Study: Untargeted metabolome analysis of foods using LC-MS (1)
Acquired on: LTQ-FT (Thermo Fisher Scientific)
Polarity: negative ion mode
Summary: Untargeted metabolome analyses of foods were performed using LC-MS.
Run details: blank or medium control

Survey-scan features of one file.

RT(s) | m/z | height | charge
3048 | 394.577 | 7.8e2 | -
3050 | 613.784 | 1.5e3 | -
3050 | 789.142 | 1.2e3 | -
3050 | 552.406 | 1.0e3 | -
3050 | 424.933 | 7.6e2 | -
3050 | 920.664 | 6.3e2 | -
3050 | 460.342 | 5.5e2 | -
3055 | 277.148 | 1.0e3 | -
3058 | 613.804 | 1.2e3 | -
3058 | 233.122 | 6.5e2 | -
3064 | 552.427 | 9.7e2 | -
3064 | 424.950 | 7.2e2 | -
3067 | 1104.829 | 6.1e2 | -
3070 | 502.212 | 5.2e2 | -
3072 | 613.817 | 1.4e3 | -
3072 | 552.437 | 9.0e2 | -
3072 | 424.953 | 7.2e2 | -
3075 | 275.132 | 8.8e2 | -
3075 | 1381.045 | 8.2e2 | -
3075 | 460.362 | 5.8e2 | -
3077 | 613.805 | 1.5e3 | -
3077 | 424.945 | 8.4e2 | -
3077 | 502.206 | 6.6e2 | -
3080 | 394.598 | 8.1e2 | -
3080 | 233.121 | 7.3e2 | -
3080 | 502.216 | 5.7e2 | -
3090 | 552.405 | 9.7e2 | -
3090 | 460.340 | 6.1e2 | -
3095 | 613.785 | 1.4e3 | -
3095 | 690.491 | 1.2e3 | -
3095 | 613.772 | 1.1e3 | -
3095 | 233.121 | 8.3e2 | -
3095 | 394.571 | 7.1e2 | -
3095 | 424.922 | 7.0e2 | -
3097 | 690.506 | 1.5e3 | -
3097 | 789.146 | 1.1e3 | -
3100 | 502.199 | 6.5e2 | -
3103 | 1348.939 | 6.5e2 | -
3105 | 613.798 | 1.7e3 | -
3105 | 552.419 | 1.1e3 | -
3105 | 1381.008 | 8.6e2 | -
3105 | 394.587 | 8.4e2 | -
3105 | 394.580 | 8.2e2 | -
3105 | 920.685 | 7.4e2 | -
3105 | 460.350 | 7.1e2 | -
3121 | 460.355 | 5.7e2 | -
3124 | 613.817 | 1.3e3 | -
3124 | 552.433 | 8.7e2 | -
3124 | 394.591 | 8.0e2 | -
3126 | 394.574 | 7.2e2 | -
3132 | 613.798 | 1.7e3 | -
3132 | 261.153 | 5.7e2 | -
3134 | 690.493 | 1.3e3 | -
3134 | 502.188 | 5.3e2 | -
3139 | 424.933 | 8.7e2 | -
3142 | 424.926 | 7.1e2 | -
3144 | 690.482 | 1.6e3 | -
3144 | 613.762 | 1.4e3 | -
3147 | 394.581 | 9.1e2 | -
3152 | 233.121 | 1.1e3 | -
3152 | 1104.797 | 7.4e2 | -
3152 | 920.671 | 6.8e2 | -
3152 | 1348.938 | 6.0e2 | -
3154 | 552.412 | 1.2e3 | -
3156 | 424.937 | 9.0e2 | -
3161 | 690.509 | 1.8e3 | -
3161 | 613.786 | 1.7e3 | -
3161 | 789.149 | 1.3e3 | -
3161 | 460.343 | 6.4e2 | -
3164 | 1104.815 | 6.7e2 | -
3168 | 613.774 | 1.2e3 | -
3168 | 789.136 | 9.0e2 | -
3180 | 613.807 | 1.8e3 | -
3180 | 460.353 | 6.6e2 | -
3182 | 789.167 | 1.3e3 | -
3182 | 552.428 | 1.2e3 | -
3182 | 424.947 | 1.1e3 | -
3182 | 394.594 | 1.0e3 | -
3182 | 460.359 | 7.7e2 | -
3182 | 502.210 | 7.1e2 | -
3182 | 1104.828 | 6.1e2 | -
3188 | 690.552 | 1.4e3 | -
3188 | 789.205 | 9.3e2 | -
3192 | 519.590 | 6.6e2 | -
3195 | 613.817 | 1.1e3 | -
3195 | 552.436 | 7.5e2 | -
3195 | 424.957 | 6.9e2 | -
3195 | 518.093 | 6.4e2 | -
3195 | 481.781 | 5.3e2 | -
3201 | 233.121 | 2.0e3 | 1
3204 | 424.952 | 5.3e2 | -
3207 | 552.420 | 1.1e3 | -
3213 | 215.111 | 6.0e2 | -
3216 | 613.783 | 1.5e3 | -
3216 | 424.928 | 7.5e2 | -
3219 | 1381.007 | 9.5e2 | -
3219 | 460.342 | 5.2e2 | -
3221 | 690.520 | 1.8e3 | -
3221 | 502.200 | 7.9e2 | -
3221 | 1104.818 | 7.6e2 | -
3228 | 552.416 | 1.2e3 | -
3234 | 613.826 | 1.1e3 | -
3234 | 424.958 | 6.3e2 | -
3234 | 564.723 | 6.2e2 | -
3236 | 552.425 | 1.2e3 | -
3236 | 1381.022 | 9.8e2 | -
3239 | 690.530 | 1.9e3 | -
3239 | 460.358 | 7.4e2 | -
3239 | 552.433 | 7.0e2 | -
3239 | 394.597 | 6.2e2 | -
3241 | 424.948 | 6.6e2 | -
3250 | 690.512 | 1.7e3 | -
3250 | 789.152 | 1.3e3 | -
3250 | 552.410 | 1.1e3 | -
3250 | 424.932 | 9.2e2 | -
3250 | 460.343 | 6.8e2 | -
3250 | 920.673 | 5.9e2 | -
3253 | 690.503 | 1.8e3 | -
3253 | 613.782 | 1.6e3 | -
3253 | 394.580 | 9.2e2 | -
3253 | 261.153 | 6.0e2 | -
3258 | 690.490 | 1.7e3 | -
3258 | 613.768 | 1.6e3 | -
3258 | 394.570 | 8.5e2 | -
3266 | 789.121 | 1.3e3 | -
3266 | 552.388 | 1.3e3 | -
3266 | 424.916 | 1.1e3 | -
3266 | 460.324 | 8.0e2 | -
3266 | 502.172 | 7.1e2 | -
3279 | 920.692 | 7.2e2 | -
3281 | 613.801 | 1.9e3 | -
3281 | 690.525 | 1.8e3 | -
3281 | 552.420 | 1.2e3 | -
3281 | 424.941 | 1.1e3 | -
3281 | 394.589 | 8.6e2 | -
3281 | 368.284 | 5.2e2 | -
3284 | 247.137 | 7.8e2 | -
3284 | 920.662 | 7.4e2 | -
3287 | 613.818 | 6.1e2 | -
3288 | 291.163 | 1.2e3 | -
3288 | 1110.269 | 5.5e2 | -
3291 | 613.772 | 1.5e3 | -
3291 | 552.400 | 9.6e2 | -
3291 | 483.725 | 7.8e2 | -
3291 | 450.507 | 6.4e2 | -
3291 | 424.924 | 6.3e2 | -
3291 | 460.332 | 5.8e2 | -
3291 | 421.226 | 5.3e2 | -
3296 | 920.678 | 7.2e2 | -
3296 | 424.946 | 5.7e2 | -
3299 | 690.515 | 1.7e3 | -
3299 | 552.417 | 1.1e3 | -
3299 | 960.969 | 5.2e2 | -
3303 | 1380.973 | 9.9e2 | -
3306 | 613.786 | 1.6e3 | -
3306 | 303.163 | 5.6e2 | -
3309 | 690.503 | 1.7e3 | -
3309 | 275.168 | 7.8e2 | -
3313 | 613.757 | 1.6e3 | -
3313 | 424.913 | 8.9e2 | -
3315 | 1104.787 | 6.9e2 | -
3315 | 502.182 | 5.7e2 | -
3315 | 236.096 | 5.6e2 | -
3321 | 424.934 | 9.3e2 | -
3324 | 289.148 | 1.1e3 | -
3324 | 1104.805 | 7.2e2 | -
3324 | 479.853 | 6.5e2 | -
3333 | 460.360 | 5.9e2 | -
3333 | 299.026 | 5.7e2 | -
3336 | 613.805 | 1.6e3 | -
3336 | 690.529 | 1.4e3 | -
3336 | 552.431 | 1.0e3 | -
3336 | 387.221 | 6.1e2 | -
3346 | 690.540 | 1.7e3 | -
3346 | 789.186 | 1.3e3 | -
3346 | 1381.045 | 9.4e2 | -
3346 | 1104.849 | 6.6e2 | -
3349 | 613.815 | 1.8e3 | -
3349 | 552.442 | 1.1e3 | -
3349 | 424.950 | 9.7e2 | -
3349 | 394.600 | 9.1e2 | -
3349 | 502.214 | 7.0e2 | -
3360 | 516.976 | 1.4e3 | -
3360 | 1380.994 | 1.0e3 | -
3360 | 920.679 | 7.4e2 | -
3360 | 1348.939 | 6.7e2 | -
3360 | 502.195 | 6.5e2 | -
3360 | 1104.806 | 6.4e2 | -
3363 | 690.531 | 1.8e3 | -
3367 | 789.177 | 1.2e3 | -
3367 | 1381.029 | 9.6e2 | -
3370 | 552.423 | 1.1e3 | -
3370 | 559.453 | 6.7e2 | -
3373 | 920.701 | 9.2e2 | -
3373 | 460.355 | 5.4e2 | -
3375 | 394.583 | 8.9e2 | -
3379 | 613.793 | 1.7e3 | -
3379 | 552.415 | 1.1e3 | -
3379 | 424.936 | 9.3e2 | -
3380 | 247.137 | 1.4e3 | -
